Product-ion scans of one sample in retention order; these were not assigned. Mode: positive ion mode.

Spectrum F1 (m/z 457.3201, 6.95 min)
239.1321; 10 / 257.1421; 19 / 258.1456; 4 / 275.1525; 100 / 276.1576; 10 /
277.1860; 4 / 293.1624; 43 / 294.1644; 5 / 295.1644; 2 / 311.1732; 5

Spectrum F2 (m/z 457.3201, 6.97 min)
239.1328; 15 / 257.1429; 19 / 258.1460; 5 / 275.1519; 100 / 276.1541; 15 /
277.1829; 7 / 293.1632; 42 / 294.1670; 5 / 311.1743; 6 / 312.1788; 2

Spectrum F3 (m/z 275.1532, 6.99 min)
84.9607; 2 / 121.0729; 3 / 146.9961; 2 / 239.1309; 20 / 240.1331; 3 /
241.1691; 2 / 257.1407; 27 / 258.1376; 3 / 273.1590; 2 / 275.1524; 100

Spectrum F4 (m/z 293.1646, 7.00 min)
142.9494; 2 / 165.0066; 4 / 179.0184; 2 / 233.0830; 3 / 239.1329; 25 /
257.1418; 17 / 258.1585; 4 / 275.1520; 100 / 276.1570; 14 / 293.1631; 28

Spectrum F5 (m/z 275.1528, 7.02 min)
115.0124; 3 / 118.9903; 3 / 155.0338; 3 / 195.0680; 4 / 231.0111; 3 /
239.1281; 24 / 240.1331; 3 / 257.1435; 26 / 258.1427; 5 / 275.1519; 100

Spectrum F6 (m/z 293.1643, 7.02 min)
132.9615; 4 / 233.1118; 6 / 239.1319; 15 / 240.1385; 5 / 257.1405; 21 /
275.1511; 100 / 275.2850; 4 / 276.1526; 23 / 277.1561; 6 / 293.1626; 40

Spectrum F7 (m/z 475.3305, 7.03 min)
222.0535; 6 / 239.1397; 11 / 257.1407; 19 / 258.1456; 6 / 275.1540; 100 /
276.1552; 17 / 277.1507; 7 / 293.1624; 72 / 294.1695; 12 / 311.1658; 8

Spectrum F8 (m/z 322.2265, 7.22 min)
131.0030; 25 / 149.0126; 26 / 167.0194; 22 / 223.0492; 19 / 267.1642; 20 /
268.1707; 8 / 285.1734; 25 / 285.2469; 7 / 303.1846; 100 / 304.1868; 20

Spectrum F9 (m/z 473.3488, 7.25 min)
167.0218; 18 / 217.1250; 30 / 223.0491; 70 / 285.1755; 28 / 303.1855; 100 /
304.1861; 15 / 321.1910; 19 / 322.2281; 57 / 359.2097; 33 / 377.2206; 33

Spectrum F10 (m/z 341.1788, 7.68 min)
105.0316; 14 / 161.0171; 9 / 169.0376; 10 / 183.0371; 9 / 201.0409; 13 /
205.0519; 11 / 229.0748; 10 / 241.0765; 15 / 263.0924; 9 / 341.1787; 100

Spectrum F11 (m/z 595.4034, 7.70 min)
121.0997; 1 / 301.2020; 3 / 317.1789; 78 / 318.1812; 15 / 335.1898; 100 /
336.1917; 19 / 337.1914; 2 / 339.2911; 1 / 353.1974; 2

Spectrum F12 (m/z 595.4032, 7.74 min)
313.2698; 2 / 314.2755; 2 / 317.1787; 72 / 318.1830; 9 / 319.1891; 5 /
335.1891; 100 / 336.1902; 19 / 347.1885; 2 / 353.2010; 2 / 354.2061; 2

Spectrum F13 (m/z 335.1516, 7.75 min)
149.0578; 26 / 157.0192; 20 / 165.0077; 17 / 174.9901; 16 / 182.9932; 18 /
189.0079; 16 / 317.1776; 100 / 318.1799; 29 / 331.1328; 17 / 333.1569; 16

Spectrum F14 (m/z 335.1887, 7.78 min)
131.0034; 16 / 140.9848; 30 / 157.0180; 17 / 158.9925; 17 / 174.9897; 23 /
185.0085; 15 / 189.0087; 26 / 317.1801; 83 / 318.1796; 13 / 335.1898; 100

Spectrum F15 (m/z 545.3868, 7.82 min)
317.1808; 73 / 318.1827; 8 / 335.1887; 100 / 335.3155; 4 / 336.1932; 15 /
337.1927; 6 / 365.1164; 4 / 377.1725; 4 / 429.0536; 4 / 488.9656; 5

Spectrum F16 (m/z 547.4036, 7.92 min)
184.9774; 3 / 293.1802; 44 / 294.1831; 4 / 311.1907; 84 / 312.1916; 22 /
329.1654; 3 / 329.1996; 100 / 330.2037; 26 / 331.1997; 7 / 470.0421; 3

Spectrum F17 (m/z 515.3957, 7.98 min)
223.0483; 65 / 231.1431; 26 / 295.1933; 32 / 313.2063; 55 / 331.2158; 78 /
332.2194; 28 / 350.2565; 100 / 350.7588; 25 / 387.2407; 45 / 405.2534; 36

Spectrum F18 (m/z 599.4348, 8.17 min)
319.1949; 25 / 320.1951; 4 / 321.2295; 4 / 337.2060; 100 / 337.2587; 3 /
338.2069; 15 / 341.2903; 2 / 355.2174; 23 / 356.2220; 3 / 360.2166; 2

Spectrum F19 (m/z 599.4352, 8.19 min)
319.1945; 35 / 320.1989; 7 / 321.1982; 2 / 321.2287; 4 / 337.2064; 100 /
338.2064; 23 / 339.2156; 2 / 339.2415; 2 / 355.2160; 29 / 356.2175; 4

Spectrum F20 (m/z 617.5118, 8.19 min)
189.0041; 12 / 225.0398; 18 / 334.1679; 22 / 335.1641; 67 / 337.1668; 48 /
352.1821; 11 / 353.1809; 17 / 540.0000; 18 / 558.0132; 12 / 617.5107; 100

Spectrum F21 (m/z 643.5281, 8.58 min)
184.0744; 4 / 263.2357; 3 / 282.9897; 3 / 321.2089; 4 / 339.2883; 8 /
357.2455; 3 / 361.2692; 5 / 641.4258; 8 / 641.9340; 2 / 643.5312; 100

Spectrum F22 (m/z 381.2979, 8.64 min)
130.9995; 35 / 153.0206; 33 / 157.0147; 54 / 167.0379; 36 / 174.9892; 91 /
181.0515; 32 / 185.0110; 58 / 189.0059; 100 / 199.0241; 50 / 203.0228; 54

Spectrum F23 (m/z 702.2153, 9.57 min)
184.0734; 88 / 223.0644; 39 / 225.0430; 34 / 285.0083; 20 / 299.0631; 70 /
355.0719; 100 / 356.0724; 37 / 359.0271; 52 / 371.1006; 21 / 429.0902; 22

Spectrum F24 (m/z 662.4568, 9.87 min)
81.0739; 29 / 195.1001; 36 / 248.2063; 31 / 439.2029; 30 / 467.3777; 41 /
489.3518; 100 / 490.3512; 45 / 495.2687; 30 / 496.2819; 56 / 551.3334; 70

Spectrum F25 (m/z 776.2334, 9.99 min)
223.0639; 58 / 285.0088; 32 / 299.0611; 58 / 300.0602; 22 / 341.0165; 22 /
355.0700; 100 / 356.0710; 43 / 359.0335; 36 / 360.0296; 21 / 371.1038; 33

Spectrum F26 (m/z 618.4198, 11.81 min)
117.9589; 42 / 142.1243; 47 / 144.0084; 35 / 149.0909; 47 / 247.2097; 57 /
287.9576; 40 / 475.9860; 55 / 477.9951; 53 / 540.0104; 100 / 558.0175; 37

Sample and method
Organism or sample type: Homo sapiens
Acquired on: maXis
Run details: extract: methanol-water (4:1); clinical group: healthy; method: positive ESI, C18 RP-UPLC, maXis Impact, 5 uL injection; material: breast milk
Keywords: breast milk, GNPS, SEED CMI
